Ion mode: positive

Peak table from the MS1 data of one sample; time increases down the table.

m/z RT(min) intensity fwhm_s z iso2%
145.051 3.92 4.1e1 4 - -
634.150 3.92 3.8e1 3 - -
865.204 3.93 9.5e1 3 1 -
386.034 3.93 5.8e1 3 - -
291.178 3.93 5.6e1 3 - -
969.145 3.93 3.6e1 3 - -
635.073 3.94 1.1e2 3 - -
637.070 3.94 6.0e1 3 - -
881.196 3.94 5.9e1 4 1 -
463.062 3.94 4.5e1 3 - -
923.142 3.94 4.3e1 4 - -
354.118 3.95 1.3e2 3 1 -
186.957 3.95 5.6e1 6 - -
207.141 3.95 4.2e1 3 - -
133.976 3.96 4.8e1 23 - -
297.078 3.97 3.7e1 10 - -
149.933 3.98 5.8e1 20 - -
182.963 3.99 5.8e1 25 - -
130.968 3.99 4.4e1 13 - -
114.960 4.00 5.6e1 24 - -
178.989 4.00 4.1e1 9 - -
137.965 4.02 6.6e1 19 - -
416.188 4.03 5.6e1 3 - -
865.197 4.03 3.9e1 2 - -
676.070 4.03 3.6e1 2 - -
681.072 4.04 1.7e2 4 1 -
1309.236 4.04 1.5e2 2 - -
985.125 4.04 1.0e2 2 - -
687.072 4.04 7.0e1 4 - -
577.130 4.04 6.7e1 8 - -
606.592 4.04 4.6e1 4 2 -
583.165 4.04 4.4e1 3 - -
301.030 4.04 3.5e1 4 - -
518.017 4.04 8.0e1 4 - -
149.934 4.04 6.0e1 5 - -
480.170 4.04 5.6e1 2 - -
177.053 4.04 4.5e1 6 - -
251.090 4.07 9.2e1 3 - -
177.055 4.07 5.7e1 31 - -
178.992 4.07 4.6e1 9 - -
433.113 4.07 4.3e1 8 - -
595.159 4.08 4.6e1 9 1 -
163.038 4.08 4.4e1 2 - -
207.062 4.10 9.3e1 3 - -
319.115 4.10 4.9e1 3 - -
169.040 4.10 4.1e1 3 - -
207.065 4.10 1.1e2 5 - -
868.219 4.10 4.7e1 4 - -
579.152 4.10 4.2e1 6 - -
1443.356 4.10 4.0e1 3 1 -
229.047 4.10 3.5e1 3 - -
147.935 4.11 7.2e1 15 - -
146.064 4.11 4.1e1 12 - -
100.959 4.12 3.5e1 25 - -
186.970 4.13 1.2e2 16 - -
105.037 4.14 1.0e2 3 - -
142.991 4.14 4.9e1 37 - -
140.994 4.15 9.5e1 38 - -
141.959 4.16 9.7e1 18 - -
303.134 4.16 6.9e1 4 - -
130.972 4.16 4.2e1 4 - -
156.987 4.16 3.8e1 3 - -
491.029 4.19 1.2e2 4 - -
703.058 4.19 6.2e1 5 - -
687.064 4.19 6.0e1 5 - -
530.059 4.20 1.1e2 4 - -
594.830 4.20 1.1e2 5 - -
460.023 4.20 1.0e2 3 - -
644.087 4.20 1.0e2 4 1 -
596.417 4.20 9.6e1 3 - -
1086.188 4.20 7.5e1 3 - -
162.095 4.20 6.8e1 3 - -
532.047 4.20 6.5e1 4 - -
487.032 4.20 6.5e1 4 - -
1242.239 4.20 6.4e1 4 - -
145.049 4.20 6.0e1 4 - -
1837.413 4.20 6.0e1 2 - -
462.021 4.20 5.1e1 4 - -
594.150 4.20 4.2e1 3 - -
1058.184 4.20 4.2e1 2 - -
1241.257 4.20 4.2e1 2 - -
705.045 4.20 4.0e1 3 - -
651.086 4.21 1.7e2 6 1 52
622.121 4.21 1.3e2 4 2 -
975.213 4.21 1.3e2 3 - -
920.170 4.21 6.8e1 3 - -
690.092 4.21 6.4e1 3 - -
501.050 4.21 6.1e1 4 - -
550.080 4.21 5.3e1 3 - -
702.059 4.21 4.9e1 3 - -
551.086 4.21 4.2e1 2 - -
377.049 4.21 3.5e1 4 - -
651.091 4.22 1.6e2 5 - -
379.053 4.22 8.3e1 3 - -
505.031 4.22 6.2e1 4 - -
503.042 4.22 5.4e1 4 - -
381.048 4.22 4.7e1 5 - -
634.120 4.22 4.2e1 5 - -
127.040 4.22 4.1e1 6 - -
346.554 4.22 3.7e1 3 - -
